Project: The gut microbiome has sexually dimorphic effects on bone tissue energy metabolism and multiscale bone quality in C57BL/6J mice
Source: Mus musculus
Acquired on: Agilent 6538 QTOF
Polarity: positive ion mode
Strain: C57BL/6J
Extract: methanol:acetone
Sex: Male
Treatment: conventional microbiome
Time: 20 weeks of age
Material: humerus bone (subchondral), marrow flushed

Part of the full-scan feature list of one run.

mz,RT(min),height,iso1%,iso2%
354.977,4.52,1.6e4,-,-
339.003,4.52,1.6e4,-,-
192.010,4.54,8.1e4,-,-
294.221,4.54,4.1e4,-,-
361.031,4.54,1.9e4,-,-
222.164,4.54,1.9e4,-,-
492.056,4.54,1.1e4,-,-
192.121,4.56,5.2e4,-,-
345.061,4.56,3.2e4,-,-
176.062,4.56,1.8e4,-,-
323.033,4.56,1.2e4,-,-
498.107,4.56,1.1e4,-,-
176.035,4.59,6.4e4,-,-
266.193,4.59,3.6e4,-,-
288.174,4.59,3.2e4,-,-
329.087,4.59,2.3e4,-,-
304.147,4.59,1.6e4,-,-
338.247,4.59,1.1e4,-,-
176.159,4.61,7.9e4,11,-
332.198,4.61,5.7e4,18,-
188.065,4.61,3.8e4,-,-
310.218,4.61,3.7e4,-,-
139.121,4.61,1.2e4,-,-
761.388,4.63,4.5e4,39,19
392.199,4.63,3.5e4,-,-
745.408,4.63,1.5e4,-,-
138.101,4.63,1.3e4,-,-
241.152,4.63,9.3e3,-,-
267.107,4.66,1.4e4,-,-
184.089,4.68,1.6e4,-,-
170.028,4.70,9.5e4,5,8
301.049,4.70,1.3e4,-,-
118.063,4.70,1.1e4,-,-
114.062,4.72,4.0e4,-,-
285.124,4.72,3.9e4,-,-
263.143,4.72,1.5e4,-,-
115.048,4.72,1.1e4,-,-
432.115,4.72,9.3e3,-,-
132.075,4.75,1.0e6,5,1
154.056,4.75,1.7e5,5,-
136.045,4.75,1.3e5,-,-
307.108,4.75,2.4e4,-,-
776.548,4.75,1.3e4,-,-
133.100,4.75,1.2e4,-,-
774.534,4.75,1.0e4,-,-
146.056,4.75,9.7e3,-,-
748.516,4.77,3.0e4,43,-
752.547,4.77,2.0e4,41,-
792.543,4.79,7.6e4,51,22
790.527,4.79,2.9e4,49,-
724.516,4.79,2.8e4,44,-
814.527,4.79,2.0e4,44,-
788.514,4.79,2.0e4,48,-
764.510,4.81,4.6e4,48,-
768.544,4.81,4.3e4,47,18
203.135,4.81,2.6e4,-,-
208.112,4.81,2.2e4,-,-
766.531,4.81,1.9e4,57,-
750.535,4.81,1.6e4,45,-
786.494,4.81,1.4e4,-,-
120.078,4.84,7.4e5,8,-
103.053,4.84,1.3e5,-,-
166.083,4.84,4.6e4,-,-
107.045,4.84,3.6e4,-,-
118.082,4.84,2.6e4,-,-
131.046,4.84,1.9e4,-,-
105.043,4.84,1.4e4,-,-
121.063,4.84,1.3e4,-,-
136.074,4.86,1.9e5,10,-
123.042,4.86,9.3e4,8,-
165.050,4.86,8.4e4,10,-
119.048,4.86,4.7e4,12,-
376.187,4.86,4.4e4,18,-
182.075,4.86,3.8e4,-,-
147.041,4.86,2.4e4,-,-
406.214,4.86,2.2e4,42,-
288.068,4.86,1.8e4,-,-
805.411,4.86,1.8e4,-,-
414.202,4.86,1.6e4,-,-
740.517,4.86,1.6e4,-,-
226.043,4.86,1.2e4,-,-
387.277,4.86,1.1e4,-,-
150.055,4.86,1.1e4,-,-
726.530,4.86,1.0e4,-,-
229.149,4.88,7.8e4,-,-
133.028,4.88,3.5e4,-,-
354.244,4.88,2.7e4,-,-
148.038,4.88,2.0e4,-,-
789.433,4.88,1.8e4,39,-
742.525,4.88,1.1e4,-,-
172.130,4.91,2.5e4,-,-
744.545,4.91,2.1e4,51,-
100.109,4.93,1.0e5,8,-
398.270,4.93,1.6e4,-,-
716.515,4.93,1.1e4,-,-
310.052,4.93,9.6e3,-,-
174.143,4.95,1.3e4,-,-
376.970,4.95,1.1e4,-,-
137.106,4.97,1.1e4,-,-
317.153,4.97,9.3e3,-,-
